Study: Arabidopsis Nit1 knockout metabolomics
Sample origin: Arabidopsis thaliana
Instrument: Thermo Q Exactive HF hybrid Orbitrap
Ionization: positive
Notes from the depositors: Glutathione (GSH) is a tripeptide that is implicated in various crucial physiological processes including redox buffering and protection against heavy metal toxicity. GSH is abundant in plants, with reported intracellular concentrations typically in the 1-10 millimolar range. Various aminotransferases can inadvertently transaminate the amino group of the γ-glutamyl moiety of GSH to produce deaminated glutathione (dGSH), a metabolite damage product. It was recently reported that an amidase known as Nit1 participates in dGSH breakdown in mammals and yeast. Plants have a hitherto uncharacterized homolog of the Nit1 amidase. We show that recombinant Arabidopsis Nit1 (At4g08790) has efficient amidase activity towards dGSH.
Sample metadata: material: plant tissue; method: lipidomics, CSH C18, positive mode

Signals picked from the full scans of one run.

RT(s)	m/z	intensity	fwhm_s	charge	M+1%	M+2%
25	189.1599	1.1e6	2	-	-	-
25	234.1254	1.1e6	2	-	-	-
25	168.9212	7.5e5	2	-	-	-
25	370.8242	7.5e5	2	-	-	-
25	201.0887	5.4e5	3	-	-	-
25	250.9358	5.3e5	2	-	-	-
25	160.1081	5.2e5	2	-	-	-
25	233.0790	2.1e6	2	-	-	-
25	184.0031	1.9e6	3	-	-	-
25	189.0525	1.8e6	2	-	-	-
25	139.0503	1.2e6	2	-	-	-
25	156.0421	1.2e6	2	-	-	-
25	148.1140	1.1e6	2	-	-	-
25	132.1020	9.2e5	3	-	-	-
25	202.0300	7.2e5	2	-	-	-
25	175.1191	5.7e5	2	-	-	-
25	179.1181	5.3e5	2	-	-	-
25	239.9666	5.2e5	3	-	-	-
25	257.9773	4.0e5	2	-	-	-
25	130.0863	3.8e5	4	-	-	-
25	280.9934	3.6e5	2	-	-	-
25	167.0129	3.5e6	4	-	-	-
25	166.0864	3.3e6	3	1	12	-
25	142.9765	1.8e6	4	-	-	-
25	195.1229	1.7e6	2	-	-	-
25	229.0375	1.5e6	3	-	-	-
25	335.1104	1.4e6	3	-	-	-
25	186.0440	1.0e6	3	-	-	-
25	220.1184	1.0e6	4	-	-	-
25	129.0371	7.5e5	2	-	-	-
25	305.0999	7.2e5	4	-	-	-
25	170.0813	5.8e5	2	-	-	-
25	164.0740	5.5e5	4	-	-	-
25	147.0474	4.9e5	3	-	-	-
25	160.9870	4.8e5	3	-	-	-
25	188.0708	3.5e5	4	-	-	-
25	120.0809	3.3e5	2	-	-	-
26	245.0059	2.3e6	2	-	-	-
26	145.0174	7.7e5	3	-	-	-
26	214.9176	7.6e5	2	-	-	-
26	275.0432	6.2e5	3	-	-	-
26	255.9443	5.9e5	20	-	-	-
26	143.9969	5.2e5	3	-	-	-
26	239.1489	5.0e5	2	-	-	-
26	191.1214	3.7e5	2	-	-	-
26	339.0701	3.6e5	3	-	-	-
26	232.9283	3.3e5	2	-	-	-
26	200.0739	1.1e6	3	-	-	-
26	168.0656	9.3e5	2	-	-	-
26	150.0551	9.2e5	3	-	-	-
26	323.0531	5.1e5	3	-	-	-
26	256.1026	3.3e5	2	-	-	-
27	319.1155	3.5e6	2	1	12	8
27	344.0533	2.4e6	3	1	18	-
27	323.0893	2.4e6	2	-	-	-
27	259.0482	2.2e6	2	-	-	-
27	389.1574	1.9e6	3	-	-	-
27	371.1468	1.7e6	2	1	13	-
27	387.1418	1.3e6	2	-	-	-
27	144.1748	1.2e6	2	-	-	-
27	205.0973	1.2e6	3	-	-	-
27	437.1210	9.0e5	2	-	-	-
27	423.1417	8.8e5	2	-	-	-
27	317.1008	8.3e5	2	-	-	-
27	321.1445	7.7e5	2	-	-	-
27	363.1417	6.6e5	2	-	-	-
27	432.1869	6.0e5	2	-	-	-
27	370.1217	6.0e5	2	-	-	-
27	593.1863	5.4e5	2	-	-	-
27	303.1342	5.2e5	2	-	-	-
27	568.3250	5.2e5	2	-	-	-
27	219.1129	4.9e5	2	-	-	-
27	180.0690	4.7e5	2	-	-	-
27	561.1592	4.6e5	2	-	-	-
27	573.2683	4.5e5	2	-	-	-
27	357.1315	4.5e5	2	-	-	-
27	369.1912	4.4e5	2	-	-	-
27	388.1606	4.4e5	2	-	-	-
27	429.1526	4.0e5	2	-	-	-
27	267.1228	4.0e5	4	-	-	-
27	401.1570	3.9e5	1	-	-	-
27	420.2231	3.6e5	2	-	-	-
27	393.1524	3.5e5	2	-	-	-
27	302.1234	3.4e5	2	-	-	-
27	404.2281	3.5e6	2	1	16	-
27	188.1105	2.6e6	2	1	11	-
27	517.2033	2.6e6	2	1	30	-
27	464.2128	2.5e6	2	1	24	-
27	221.0922	2.2e6	2	-	-	-
27	610.2136	2.1e6	2	1	31	-
27	409.1835	2.1e6	2	1	19	-
27	561.3055	2.0e6	2	1	25	-
27	504.2805	1.8e6	2	1	29	-
27	146.0603	1.8e6	3	1	12	-
27	191.1431	1.7e6	2	-	-	-
27	829.2323	1.7e6	2	1	49	-
27	439.1367	1.7e6	2	1	17	-
27	225.1486	1.6e6	2	-	-	-
27	239.0915	1.6e6	2	-	-	-
27	209.1537	1.6e6	2	-	-	-
27	387.2016	1.5e6	2	1	18	-
27	302.1600	1.5e6	2	-	-	-
27	373.1161	1.4e6	2	-	-	-
27	371.2066	1.4e6	2	-	-	-
27	808.3029	1.4e6	2	1	50	-
27	172.1333	1.4e6	2	-	-	-
27	432.2594	1.4e6	2	-	-	-
27	182.0813	1.3e6	2	-	-	-
27	503.3218	1.2e6	2	-	-	-
27	298.0969	1.2e6	2	-	-	-
27	365.1708	1.1e6	2	-	-	-
27	542.2369	1.1e6	2	-	-	-
27	538.1326	1.0e6	2	1	30	-
27	404.1917	1.0e6	2	-	-	-
27	398.1670	1.0e6	2	-	-	-
27	543.3143	1.0e6	2	-	-	-
27	323.2583	9.9e5	2	-	-	-
27	133.1012	9.4e5	2	-	-	-
27	209.1174	9.0e5	2	-	-	-
27	180.1020	8.9e5	2	-	-	-
27	406.2076	8.8e5	2	-	-	-
27	191.0816	8.7e5	2	-	-	-
27	427.1742	8.7e5	2	-	-	-
27	333.1313	8.3e5	2	-	-	-
27	638.2446	8.2e5	2	1	41	-
27	345.1315	8.2e5	2	-	-	-
27	137.0962	7.9e5	2	-	-	-
27	164.0706	7.9e5	2	-	-	-
27	557.2729	7.7e5	2	-	-	-
27	237.1121	7.3e5	2	-	-	-
27	595.2506	7.0e5	2	-	-	-
27	416.2644	6.9e5	2	-	-	-
27	305.2477	6.8e5	2	-	-	-
27	323.1241	6.8e5	2	-	-	-
27	566.3091	6.7e5	2	-	-	-
27	351.1554	6.6e5	2	-	-	-
27	189.1274	6.6e5	3	-	-	-
27	350.2174	6.6e5	2	-	-	-
27	385.1267	6.1e5	2	-	-	-
27	418.2075	6.0e5	2	-	-	-
27	380.1919	5.6e5	2	-	-	-
27	427.1370	5.6e5	2	-	-	-
27	298.1862	5.5e5	2	-	-	-
27	261.1337	5.4e5	2	-	-	-
27	183.1017	5.4e5	2	-	-	-
27	192.0655	5.3e5	2	-	-	-
27	149.0963	5.1e5	2	-	-	-
27	521.3328	5.0e5	2	-	-	-
27	213.0907	4.8e5	2	-	-	-
27	291.1737	4.8e5	2	-	-	-
27	306.0974	4.8e5	2	-	-	-
27	257.1020	4.8e5	2	-	-	-
27	145.0761	4.7e5	2	-	-	-
27	366.1758	4.5e5	2	-	-	-
27	246.1702	4.5e5	2	-	-	-
27	342.2278	4.5e5	2	-	-	-
27	813.2587	4.5e5	2	-	-	-
27	241.0838	4.3e5	3	-	-	-
27	397.1263	4.3e5	2	-	-	-
27	215.1278	4.3e5	2	-	-	-
27	355.1157	4.2e5	2	-	-	-
27	151.1118	4.1e5	2	-	-	-
27	210.0893	4.0e5	2	-	-	-
27	281.1592	4.0e5	2	-	-	-
27	455.1681	3.9e5	2	-	-	-
27	307.2633	3.9e5	2	-	-	-
27	269.0788	3.9e5	2	-	-	-
27	413.2307	3.8e5	1	-	-	-
27	135.1169	3.8e5	3	-	-	-
27	535.1815	3.7e5	2	-	-	-
27	221.1537	3.7e5	2	-	-	-
27	225.1123	3.7e5	2	-	-	-
27	170.1177	3.7e5	2	-	-	-
27	341.2689	3.7e5	1	-	-	-
27	330.1914	3.6e5	2	-	-	-
27	265.0839	3.6e5	2	-	-	-
27	271.0945	3.6e5	2	-	-	-
27	469.1839	3.5e5	2	-	-	-
27	469.1479	3.5e5	2	-	-	-
27	407.1468	3.5e5	2	-	-	-
27	161.0961	3.2e5	2	-	-	-
28	235.1806	2.5e6	2	-	-	-
28	133.0761	1.6e6	2	-	-	-
28	374.0639	1.5e6	2	-	-	-
28	285.1100	9.7e5	2	-	-	-
28	235.1077	8.6e5	2	-	-	-
28	231.1227	7.6e5	2	-	-	-
28	229.1437	7.5e5	2	-	-	-
28	201.1421	7.4e5	2	-	-	-
28	438.2339	7.2e5	2	-	-	-
28	240.0819	7.1e5	2	-	-	-
28	167.1068	5.6e5	4	-	-	-
28	241.1435	5.3e5	4	-	-	-
28	299.0894	5.3e5	2	-	-	-
28	264.1808	5.2e5	1	-	-	-
28	186.1491	5.1e5	2	-	-	-
28	242.1389	3.8e5	2	-	-	-
28	153.1275	3.6e5	2	-	-	-
28	169.1225	3.5e5	2	-	-	-
28	353.1352	3.2e5	1	-	-	-
28	258.1338	2.0e6	2	-	-	-
28	215.9915	1.8e6	2	-	-	-
28	286.1651	1.4e6	2	-	-	-
28	179.0348	1.4e6	2	-	-	-
28	279.0632	1.3e6	2	-	-	-
28	336.1077	7.8e5	2	-	-	-
28	225.0893	4.9e5	2	-	-	-
28	381.1660	4.2e5	2	-	-	-
28	272.1496	4.1e5	3	-	-	-
28	284.1495	3.5e5	3	-	-	-
28	230.1405	3.4e5	163	-	-	-
28	274.1651	3.2e5	2	-	-	-
28	203.1214	1.5e6	1	-	-	-
28	147.0918	1.2e6	2	-	-	-
28	284.2069	9.4e5	2	-	-	-
28	206.0814	8.6e5	2	-	-	-
28	313.1548	7.8e5	1	-	-	-
28	345.1812	4.9e5	2	-	-	-
28	268.1547	3.8e5	3	-	-	-
28	314.1598	3.6e5	2	-	-	-
28	328.1758	3.4e5	4	-	-	-
28	253.1436	3.3e5	5	-	-	-
29	239.1280	4.1e6	2	1	14	-
29	242.1752	2.8e6	2	1	12	-
29	284.1858	2.0e6	2	1	14	-
29	277.0839	2.0e6	2	-	-	-
29	256.1545	2.0e6	2	1	18	-
29	236.1134	1.7e6	3	-	-	-
29	251.1855	1.1e6	2	-	-	-
29	179.1068	9.3e5	3	-	-	-
29	236.0920	8.4e5	2	-	-	-
29	212.1648	7.3e5	2	-	-	-
29	149.1174	7.0e5	2	-	-	-
29	230.1755	6.5e5	2	-	-	-
29	443.1678	6.1e5	3	-	-	-
29	218.1211	5.8e5	2	-	-	-
29	235.0733	5.8e5	2	-	-	-
29	216.1597	5.4e5	2	-	-	-
29	270.1704	5.2e5	4	-	-	-
29	299.1257	4.9e5	2	-	-	-
29	300.1809	4.4e5	4	-	-	-
29	372.2020	4.1e5	2	-	-	-
29	221.1174	3.9e5	2	-	-	-
29	251.1280	3.5e5	3	-	-	-
29	209.2015	2.2e6	2	-	-	-
29	200.1647	1.1e6	2	-	-	-
29	217.1071	1.1e6	2	-	-	-
29	152.0708	7.2e5	2	-	-	-
29	144.9823	6.4e5	8	-	-	-
29	327.1207	5.5e5	3	-	-	-
29	180.0657	5.2e5	2	-	-	-
29	198.1490	4.6e5	3	-	-	-
29	298.1651	4.3e5	3	-	-	-
29	312.1808	4.1e5	4	-	-	-
29	265.1437	4.0e5	6	-	-	-
29	310.2015	3.6e5	4	-	-	-
29	247.1324	3.3e5	4	-	-	-
29	326.1963	3.2e5	4	-	-	-
30	216.1959	2.2e6	2	-	-	-
30	258.1701	3.9e5	3	-	-	-
30	306.1914	3.7e5	3	-	-	-
30	267.1593	3.6e5	5	-	-	-
30	168.1021	3.6e5	3	-	-	-
30	279.0997	3.5e5	2	-	-	-
30	181.1224	1.8e6	4	1	12	-
30	207.1593	1.7e6	2	-	-	-
30	183.0783	1.2e6	2	-	-	-
30	206.0672	7.4e5	2	-	-	-
30	291.1956	4.8e5	2	-	-	-
30	282.1701	3.5e5	4	-	-	-
30	163.1330	3.2e6	3	1	8	-
30	289.2488	9.4e5	2	-	-	-
30	154.1228	8.2e5	2	-	-	-
30	211.1333	7.3e5	2	-	-	-
30	224.1859	4.3e5	2	-	-	-
30	273.1852	4.3e5	2	-	-	-
30	180.1596	4.0e5	3	-	-	-
31	227.1280	1.9e6	2	1	10	-
31	246.1703	1.3e6	2	-	-	-
31	195.1019	9.2e5	2	-	-	-
31	229.1438	8.9e5	2	-	-	-
31	681.4012	8.5e5	2	1	37	-
31	214.1797	6.4e5	3	1	22	-
31	191.1431	3.6e5	2	-	-	-
31	274.2017	3.6e5	2	-	-	-
31	312.2172	3.3e5	5	-	-	-
31	209.1540	3.2e5	3	-	-	-
31	237.1487	8.7e5	3	1	19	-
31	230.2118	8.6e5	1	-	-	-
31	264.2327	5.5e5	1	-	-	-
31	649.4112	4.8e5	5	-	-	-
32	220.0827	3.7e6	2	1	8	9
32	163.1119	4.3e5	5	-	-	-
32	130.0653	4.3e5	2	-	-	-
32	232.9285	3.4e5	17	-	-	-
32	223.1332	8.1e5	2	1	17	-
32	225.1962	6.6e5	2	-	-	-
33	256.1698	4.6e5	2	-	-	-
33	299.2009	3.3e5	7	-	-	-
33	292.2637	4.1e6	2	1	21	-
33	266.1520	3.7e6	3	1	13	8
33	273.2539	3.4e6	3	1	17	-
33	125.9864	9.8e5	3	-	-	-
33	219.1745	8.2e5	2	-	-	-
33	211.1696	7.7e5	3	1	14	-
34	187.1265	4.0e6	2	1	8	4
34	250.1780	1.9e6	3	1	14	-
34	407.2585	1.1e6	3	1	30	-
34	193.1589	7.8e5	3	1	17	-
34	173.1651	6.3e5	1	-	-	-
34	257.1682	5.5e5	2	-	-	-
34	175.1483	4.5e5	3	1	11	-
34	163.0755	4.1e5	2	-	-	-
34	239.1282	3.8e5	2	-	-	-
35	263.1644	6.9e5	2	-	-	-
35	340.2487	6.2e5	3	1	20	-
35	321.2034	6.1e5	2	-	-	-
35	272.0544	4.5e5	1	-	-	-
35	481.2774	4.2e5	1	-	-	-
35	337.1991	3.4e5	2	-	-	-
35	441.2851	3.3e5	2	-	-	-
36	131.1293	2.2e6	8	-	-	-
36	291.1958	2.0e6	2	1	18	-
36	307.2059	9.9e5	2	-	-	-
36	279.0937	8.1e5	2	-	-	-
36	336.2535	4.6e5	2	-	-	-
36	272.2223	4.2e5	2	-	-	-
36	181.1225	2.8e6	2	1	12	-
36	367.2749	4.5e5	2	-	-	-
37	192.1385	1.3e6	2	-	-	-
37	191.1644	5.5e5	2	-	-	-
37	229.0686	3.7e5	2	-	-	-
37	343.2959	1.2e6	1	-	-	-
38	125.9864	9.4e5	5	-	-	-
38	282.9052	3.9e5	33	-	-	-
39	257.1901	2.7e6	2	1	16	-
39	340.2485	2.7e6	2	1	20	-
39	368.2798	1.5e6	2	1	22	-
39	158.1540	7.6e5	2	-	-	-
39	361.1776	6.6e5	2	1	23	-
39	345.2040	5.9e5	2	-	-	-
39	327.0083	4.0e5	2	-	-	-
39	263.0816	3.9e5	2	-	-	-
39	329.0055	3.9e5	2	-	-	-
39	305.2113	3.2e5	2	-	-	-
39	1049.3264	1.7e6	2	1	15	-
39	1049.0754	1.2e6	2	2	124	-
39	1049.8272	9.6e5	2	1	12	-
39	1048.8255	6.0e5	2	-	-	-
40	317.2114	4.5e5	6	-	-	-
40	1052.8300	4.3e5	2	1	22	-
41	271.1443	1.2e6	2	1	18	-
41	271.1695	1.1e6	2	1	16	-
41	435.2147	3.3e5	1	-	-	-
41	453.1678	1.1e6	2	1	21	-
41	172.1697	6.3e5	2	-	-	-
41	437.1938	4.8e5	2	-	-	-
42	256.2274	7.3e5	4	1	20	-
43	209.1540	7.7e5	2	-	-	-
43	275.2008	6.6e5	2	-	-	-
44	141.0005	2.8e6	23	-	-	-
44	343.2270	1.6e6	3	1	22	-
44	428.3850	9.4e5	2	-	-	-
44	1045.3275	9.2e5	2	2	85	-
44	1045.0765	9.0e5	2	2	100	-
44	420.2747	7.5e5	2	-	-	-
44	1044.8271	4.1e5	1	-	-	-
44	425.2303	3.5e5	2	-	-	-
44	448.3060	3.2e5	2	-	-	-
45	214.2522	8.3e5	1	-	-	-
45	507.2723	7.7e5	3	-	-	-
45	504.3171	7.1e5	1	-	-	-
45	149.0599	3.7e5	1	-	-	-
45	348.3264	3.8e6	1	1	25	-
45	301.2165	1.7e6	1	1	18	-
45	690.4347	1.4e6	1	1	43	15
45	230.2481	1.2e6	1	-	-	-
45	283.2058	8.8e5	1	-	-	-
45	688.4199	8.0e5	1	-	-	-
45	347.2373	8.0e5	1	-	-	-
45	277.1801	7.7e5	2	-	-	-
45	649.4113	7.3e5	2	1	47	-
45	615.4051	6.8e5	3	1	36	-
45	227.2007	6.4e5	2	-	-	-
45	435.2898	5.2e5	4	1	34	-
45	633.4163	4.8e5	2	1	59	-
45	617.4209	4.6e5	5	1	41	-
45	295.1906	4.5e5	2	-	-	-
45	451.2847	4.5e5	2	1	30	-
45	288.2535	3.3e5	2	-	-	-
45	303.1959	3.2e5	2	-	-	-
45	181.1224	1.8e6	2	1	12	-
45	293.2113	1.7e6	2	-	-	-
45	191.1796	1.7e6	2	-	-	-
45	376.3060	1.6e6	2	-	-	-
45	213.1491	1.5e6	1	-	-	-
45	383.2584	8.3e5	1	-	-	-
45	297.2427	5.3e5	1	-	-	-
45	276.1989	5.0e5	2	-	-	-
45	219.1744	4.9e5	2	-	-	-
